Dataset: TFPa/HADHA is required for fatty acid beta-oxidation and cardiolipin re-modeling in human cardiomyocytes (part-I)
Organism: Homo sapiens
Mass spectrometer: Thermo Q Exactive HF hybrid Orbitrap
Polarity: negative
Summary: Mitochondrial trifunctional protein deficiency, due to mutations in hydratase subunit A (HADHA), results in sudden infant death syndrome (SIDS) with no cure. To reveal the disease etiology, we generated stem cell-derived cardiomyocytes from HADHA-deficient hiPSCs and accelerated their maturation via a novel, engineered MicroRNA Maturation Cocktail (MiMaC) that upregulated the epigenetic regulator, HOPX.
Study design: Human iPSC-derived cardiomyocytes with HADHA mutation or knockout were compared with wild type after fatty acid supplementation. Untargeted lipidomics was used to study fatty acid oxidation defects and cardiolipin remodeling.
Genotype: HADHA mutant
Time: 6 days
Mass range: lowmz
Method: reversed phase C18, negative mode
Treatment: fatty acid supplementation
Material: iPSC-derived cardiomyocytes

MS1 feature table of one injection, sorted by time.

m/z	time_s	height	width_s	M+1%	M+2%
156.9800	601	4.2e5	109	-	-
305.0232	601	1.5e5	4	-	-
239.0594	601	5.7e5	4	-	-
313.0786	601	3.8e5	4	12	-
165.0400	601	3.6e5	4	-	-
160.9729	601	2.5e5	75	-	-
203.9901	601	1.3e5	7	-	-
269.2125	602	1.9e5	8	-	-
363.2575	602	1.8e5	6	-	-
122.0348	602	1.7e5	7	-	-
178.9421	602	1.6e5	5	-	-
201.0249	602	6.1e5	272	-	-
223.0279	602	2.4e5	3	-	-
102.9307	602	2.1e5	84	-	-
383.1747	602	2.0e5	6	-	-
208.3511	602	1.8e5	7	-	-
483.3278	602	1.3e5	3	-	-
445.3536	602	1.3e5	3	-	-
508.3770	602	1.2e5	3	-	-
211.2300	603	1.7e5	4	-	-
215.8993	603	1.5e5	7	-	-
105.0446	604	1.2e5	2	-	-
212.0652	606	8.6e5	77	-	-
158.9381	606	1.6e5	9	-	-
118.9683	607	1.7e5	14	-	-
141.0521	607	2.7e5	3	-	-
212.0558	607	2.7e5	7	-	-
140.9849	608	1.4e5	6	-	-
215.8955	608	1.4e5	3	-	-
208.3542	608	1.2e5	3	-	-
101.9325	609	7.2e5	17	-	-
212.1006	609	1.3e5	6	-	-
109.0395	609	3.3e5	28	-	-
294.1795	609	1.4e5	11	-	-
211.2261	610	1.6e5	4	-	-
212.1331	610	7.7e5	3	-	-
114.9350	610	2.5e5	4	-	-
135.0348	610	1.7e5	46	-	-
143.0702	610	1.4e5	4	-	-
212.0523	610	1.4e5	6	-	-
820.6433	612	1.9e5	12	-	-
391.3185	612	1.4e5	7	-	-
212.0156	612	7.2e5	7	-	-
243.9531	612	4.4e5	32	-	-
212.0933	612	2.3e5	10	-	-
118.0035	613	1.5e5	4	-	-
212.0862	613	9.6e5	40	-	-
365.2673	613	2.0e5	5	-	-
941.7379	613	1.6e5	4	-	-
369.1589	613	1.2e5	6	-	-
208.3536	614	1.5e5	9	-	-
215.8964	614	1.5e5	5	-	-
199.1699	614	1.4e5	3	-	-
220.9956	614	1.3e5	4	-	-
241.1080	614	1.4e5	3	-	-
256.0830	614	1.4e5	13	-	-
893.6820	614	1.3e5	4	-	-
212.1297	615	7.3e5	2	-	-
239.0594	615	5.9e5	4	-	-
313.0785	615	4.8e5	4	-	-
165.0400	615	4.4e5	4	-	-
143.9903	615	3.0e5	71	-	-
223.0278	615	2.3e5	4	-	-
114.9350	615	2.3e5	6	-	-
291.0438	615	1.7e5	10	-	-
128.0342	615	1.4e5	4	-	-
105.0446	615	1.3e5	2	-	-
352.2131	615	1.2e5	4	-	-
212.9263	615	2.3e5	2	-	-
211.2281	615	2.0e5	3	-	-
255.0726	615	1.5e5	11	-	-
121.0283	616	2.2e5	12	-	-
389.2911	616	1.6e5	8	-	-
819.6409	616	3.5e5	15	-	-
403.3065	616	1.7e5	5	-	-
285.2709	616	1.6e5	4	-	-
265.1479	616	1.3e5	6	-	-
935.7304	616	1.2e5	8	-	-
391.4327	616	1.2e5	12	-	-
192.9578	617	1.5e5	5	-	-
212.0968	617	1.4e5	4	-	-
212.0489	617	1.2e5	4	-	-
394.2886	618	2.0e5	14	-	-
114.9350	618	1.9e5	2	-	-
212.0998	618	1.3e5	8	-	-
891.6803	618	3.5e5	10	-	-
212.0557	618	2.3e5	4	-	-
220.9598	618	2.2e5	77	-	-
857.7401	618	2.0e5	4	60	-
777.5934	618	1.8e5	9	-	-
273.1346	618	1.3e5	7	-	-
240.1057	619	1.3e5	4	-	-
212.0198	620	7.9e5	3	-	-
279.2329	620	2.1e5	23	-	-
133.0396	620	1.2e5	8	-	-
379.1977	620	1.5e5	4	-	-
212.1320	621	8.2e5	10	-	-
141.0522	621	4.1e5	12	-	-
144.0267	621	2.4e5	5	-	-
157.9697	621	1.9e5	6	-	-
239.0953	621	1.6e5	7	-	-
132.0192	621	3.7e5	31	-	-
329.1913	622	1.6e5	15	-	-
166.9929	622	1.6e5	4	-	-
140.9860	622	1.3e5	2	-	-
334.9504	622	1.3e5	6	-	-
212.9258	622	2.1e5	3	-	-
934.7305	622	1.8e5	4	-	-
316.9846	622	1.6e5	4	-	-
159.9854	622	1.5e5	3	-	-
337.2364	622	1.4e5	3	-	-
705.5538	622	1.4e5	3	-	-
115.9195	623	8.7e5	5	-	-
269.2124	623	1.5e5	12	-	-
508.3777	623	1.5e5	2	-	-
1001.8070	623	1.3e5	3	73	-
145.0507	623	1.5e5	3	-	-
212.0163	623	8.1e5	4	-	-
369.1589	623	1.3e5	2	-	-
212.1336	624	6.7e5	2	-	-
212.0199	625	8.0e5	3	10	-
215.8964	625	1.6e5	4	-	-
118.0035	625	1.3e5	4	-	-
212.0557	626	2.4e5	8	-	-
115.9195	626	1.0e6	2	-	-
146.0237	627	1.2e5	5	-	-
239.0595	627	5.3e5	4	-	-
313.0786	627	3.0e5	4	-	-
165.0400	627	2.5e5	4	-	-
223.0278	627	1.4e5	3	-	-
212.0901	628	4.0e5	13	-	-
212.9259	628	2.0e5	4	-	-
211.2284	628	1.9e5	4	-	-
158.9381	628	1.4e5	11	-	-
212.0171	628	8.8e5	9	-	-
114.9350	628	2.1e5	9	-	-
140.9850	628	1.3e5	6	-	-
305.0233	629	1.6e5	6	-	-
266.9633	629	1.4e5	2	-	-
305.1611	629	1.3e5	3	-	-
136.0505	629	1.3e5	2	-	-
220.0197	630	2.0e5	9	-	-
102.9556	630	2.5e5	40	-	-
493.3598	630	2.3e5	5	20	-
218.0060	630	2.3e5	119	-	-
212.0557	631	2.5e5	20	-	-
391.2588	631	1.6e5	8	-	-
311.2957	631	1.5e5	6	-	-
171.0664	631	1.2e5	4	-	-
366.9934	631	1.2e5	5	-	-
121.0395	632	2.0e5	12	-	-
212.0967	632	1.6e5	6	-	-
212.0845	632	9.4e5	47	-	-
291.0439	633	1.6e5	11	-	-
212.9264	634	1.9e5	4	-	-
117.0446	634	1.3e5	6	-	-
211.2279	634	1.8e5	4	-	-
123.0552	634	1.2e5	3	-	-
212.0590	636	4.5e5	44	-	-
934.7304	637	1.5e5	6	-	-
141.0001	637	5.6e5	166	-	-
473.2821	637	1.6e5	5	-	-
705.5538	638	1.9e5	9	-	-
215.8976	638	1.6e5	27	-	-
211.2275	639	2.0e5	9	-	-
239.0594	639	6.5e5	3	-	-
165.0400	639	3.9e5	3	-	-
313.0785	639	3.8e5	3	-	-
157.9697	639	2.3e5	3	-	-
893.6837	639	1.7e5	9	-	-
223.0279	639	1.7e5	4	-	-
223.9844	639	1.5e5	2	-	-
178.0613	639	1.3e5	10	-	-
212.0934	640	2.8e5	22	-	-
508.3756	640	1.9e5	3	-	-
212.0523	640	1.5e5	4	-	-
171.0664	640	1.5e5	3	-	-
215.9003	640	1.3e5	2	-	-
338.9622	640	1.7e5	3	-	-
159.9853	640	1.5e5	10	-	-
166.9829	640	1.3e5	7	-	-
109.0395	641	3.2e5	27	-	-
303.2332	641	1.5e5	2	-	-
212.0202	641	8.3e5	5	-	-
172.9933	641	1.9e5	7	-	-
255.0726	641	2.4e5	7	-	-
303.1450	641	1.3e5	4	-	-
156.0557	641	1.2e5	12	-	-
188.9710	642	8.7e5	160	-	-
276.9917	642	9.2e5	9	-	-
129.9746	642	4.6e5	37	-	-
164.0456	642	3.2e5	158	-	-
256.9592	642	2.5e5	7	-	-
174.9545	642	2.1e5	39	-	-
395.1921	642	2.1e5	4	-	-
185.0814	642	1.9e5	7	-	-
145.0503	642	1.9e5	5	-	-
231.0523	642	1.6e5	4	-	-
157.0108	642	1.6e5	4	-	-
341.1277	642	1.5e5	7	-	-
273.1346	642	1.5e5	4	-	-
407.1919	642	1.5e5	7	-	-
373.0107	642	1.4e5	3	-	-
273.9787	642	1.3e5	7	-	-
435.2239	642	1.3e5	3	-	-
465.2342	642	1.3e5	6	-	-
246.0613	642	1.2e5	5	-	-
331.2675	643	5.3e5	135	-	-
270.9750	643	4.4e5	19	-	-
298.1300	643	4.0e5	27	-	-
379.1975	643	3.5e5	4	-	-
132.0192	643	3.4e5	52	-	-
919.7542	643	3.2e5	5	84	54
383.1746	643	2.9e5	11	-	-
358.9949	643	2.9e5	12	-	-
239.0954	643	2.8e5	7	-	-
323.2204	643	2.7e5	4	-	-
337.2362	643	2.7e5	7	-	-
330.9636	643	2.6e5	8	-	-
893.7383	643	2.5e5	4	54	-
113.0596	643	2.4e5	10	-	-
437.2395	643	2.4e5	3	-	-
349.2357	643	2.2e5	2	-	-
351.2520	643	2.1e5	4	-	-
391.1978	643	2.1e5	6	-	-
159.0657	643	2.0e5	13	-	-
929.7831	643	1.9e5	4	59	-
241.1079	643	1.9e5	10	-	-
199.1698	643	1.8e5	10	-	-
389.2912	643	1.7e5	6	-	-
172.9571	643	1.7e5	4	-	-
469.2658	643	1.5e5	5	-	-
407.2835	643	1.5e5	4	-	-
208.3501	643	1.4e5	5	-	-
453.2345	643	1.4e5	5	-	-
363.2025	643	1.4e5	4	-	-
140.9795	643	1.3e5	6	-	-
373.1869	643	1.2e5	3	-	-
421.2996	643	1.2e5	2	-	-
262.9763	643	6.5e5	8	-	-
141.0522	643	6.3e5	11	-	-
284.9906	643	4.6e5	157	-	-
245.0680	643	2.9e5	14	-	-
465.3256	643	2.8e5	14	-	-
333.1555	643	2.5e5	8	-	-
259.1188	643	2.2e5	3	-	-
294.1794	643	2.0e5	11	-	-
115.0752	643	1.8e5	3	-	-
329.1912	643	1.7e5	8	-	-
256.0831	643	1.6e5	8	-	-
558.3290	643	1.5e5	2	-	-
186.0388	643	1.4e5	7	-	-
431.2286	643	1.3e5	2	-	-
672.4166	643	1.3e5	6	-	-
154.9952	643	1.2e5	4	-	-
201.0765	643	1.2e5	5	-	-
127.0365	644	5.7e5	9	-	-
507.3753	644	5.0e5	31	36	-
577.4150	644	2.8e5	31	54	-
317.1606	644	1.9e5	8	-	-
185.0463	644	1.8e5	7	-	-
248.9604	644	1.8e5	5	-	-
352.9779	644	1.7e5	3	-	-
620.4647	644	1.4e5	7	-	-
305.1606	644	1.4e5	4	-	-
215.0919	644	1.3e5	7	-	-
347.1711	644	1.3e5	3	-	-
352.2129	644	1.2e5	3	-	-
361.1871	644	1.2e5	8	-	-
141.0460	644	1.2e5	16	-	-
187.0091	644	3.4e5	199	-	-
129.0545	644	1.5e5	10	-	-
253.2172	644	1.3e5	4	-	-
403.3068	644	1.6e5	6	-	-
417.3223	645	2.4e5	13	-	-
933.7270	645	2.8e5	7	-	-
391.3187	645	1.6e5	4	-	-
831.6591	645	1.5e5	4	-	-
391.1446	645	1.3e5	7	-	-
297.2799	645	1.2e5	5	-	-
282.2520	646	1.9e5	11	-	-
892.6826	646	2.5e5	21	-	-
144.0267	646	2.2e5	9	-	-
151.0390	646	1.9e5	22	-	-
332.2701	646	1.3e5	2	-	-
114.9351	647	2.1e5	5	-	-
140.9849	647	1.6e5	8	-	-
891.6800	648	3.5e5	30	-	-
820.6435	648	1.9e5	5	51	-
137.0345	648	1.5e5	4	-	-
805.6250	648	1.3e5	2	-	-
102.9556	648	2.7e5	44	-	-
305.0230	648	1.5e5	6	-	-
198.0588	648	1.7e5	5	-	-
203.9901	648	1.2e5	7	-	-
212.1318	649	8.3e5	2	-	-
141.0522	649	4.6e5	17	-	-
134.0460	650	2.2e5	15	-	-
115.9195	650	1.0e6	2	-	-
239.0595	650	4.2e5	4	-	-
313.0785	650	2.3e5	4	-	-
165.0400	650	1.9e5	4	-	-
223.0278	650	1.3e5	2	-	-
105.0446	650	1.2e5	2	-	-
619.4621	651	3.0e5	52	-	-
212.9265	651	2.0e5	4	-	-
208.3501	651	1.5e5	9	-	-
215.8997	651	1.5e5	5	-	-
469.2655	651	1.5e5	2	-	-
945.7700	651	1.4e5	5	-	-
212.0967	651	1.3e5	13	-	-
211.2277	651	1.7e5	5	-	-
141.0222	651	1.4e5	19	-	-
212.0207	651	6.8e5	2	-	-
212.0152	652	5.9e5	5	-	-
157.9697	652	2.0e5	4	-	-
971.7848	652	1.7e5	2	-	-
294.1794	652	1.5e5	2	-	-
129.0545	653	1.5e5	3	-	-
185.9106	653	1.2e5	4	-	-
493.3599	654	1.8e5	10	-	-
178.0614	655	1.5e5	5	-	-
172.9572	655	1.2e5	4	-	-
178.9421	656	1.5e5	5	-	-
114.9350	657	2.7e5	10	-	-
212.0558	657	2.5e5	11	-	-
157.0509	657	1.6e5	4	-	-
212.9274	657	2.4e5	4	-	-
211.2264	657	2.3e5	3	-	-
352.9781	658	1.7e5	11	-	-
101.9325	658	7.9e5	21	5	-
141.0223	658	1.4e5	14	-	-
102.9307	659	2.1e5	14	-	-
116.9197	659	1.7e5	12	-	-
705.5537	659	1.4e5	5	-	-
1001.8081	659	1.4e5	3	-	-
212.1301	660	8.3e5	9	7	-
212.0152	660	5.6e5	3	7	-
214.0804	660	5.4e5	4	-	-
220.0197	660	1.9e5	3	-	-
160.9729	660	2.9e5	13	-	-
239.0593	660	2.6e5	3	-	-
192.9579	660	1.8e5	6	-	-
481.3311	660	1.8e5	4	-	-
370.2440	660	1.7e5	5	-	-
391.2585	660	1.7e5	4	-	-
348.9661	660	1.3e5	3	-	-
426.9825	660	1.2e5	6	-	-
171.0665	660	1.5e5	3	-	-
158.9381	661	1.5e5	11	-	-
122.0348	662	2.0e5	6	-	-
273.1346	662	1.5e5	3	-	-
140.9849	662	1.5e5	3	-	-
119.9458	662	6.9e5	51	-	-
243.9531	662	5.2e5	2	-	-
121.9429	662	2.7e5	21	-	-
934.7301	662	2.6e5	5	-	-
134.0461	662	2.1e5	16	-	-
269.2124	662	1.8e5	11	-	-
107.0238	662	1.7e5	5	-	-
389.2913	662	1.6e5	2	-	-
473.2824	662	1.5e5	15	-	-
118.9683	662	1.5e5	12	-	-
311.2958	662	1.4e5	3	-	-
214.0796	663	6.1e5	127	-	-
777.5937	663	2.2e5	3	-	-
258.2519	663	2.1e5	17	-	-
146.0237	663	1.5e5	6	-	-
391.3186	663	1.5e5	4	-	-
266.9631	663	1.3e5	4	-	-
391.1976	663	1.2e5	7	-	-
212.9270	663	1.9e5	4	-	-
211.2273	663	1.7e5	4	-	-
212.1290	664	7.6e5	5	-	-
212.0149	664	5.8e5	2	-	-
211.2299	664	1.5e5	3	-	-
212.9243	664	1.3e5	3	-	-
141.0001	664	5.1e5	10	-	-
157.9698	664	2.1e5	7	-	-
337.2363	664	1.5e5	19	-	-
256.9593	665	1.7e5	6	-	-
148.0506	665	1.6e5	9	-	-
316.9845	665	1.5e5	2	-	-
330.9636	665	1.4e5	8	-	-
114.9350	665	2.3e5	2	-	-
921.7696	665	1.7e5	4	77	36
453.2348	665	1.6e5	4	-	-
379.1975	665	1.3e5	7	-	-
351.2519	666	1.3e5	6	-	-
143.1067	667	1.2e5	5	-	-
508.3763	667	1.4e5	3	-	-
341.1278	667	1.4e5	3	-	-
935.7295	667	1.3e5	4	-	-
159.9853	667	1.3e5	2	-	-
114.9350	668	2.3e5	5	-	-
165.0400	668	1.6e5	2	-	-
339.3268	668	1.6e5	2	-	-
117.0077	668	1.4e5	7	-	-
313.0788	668	1.3e5	2	-	-
239.0594	668	2.2e5	5	-	-
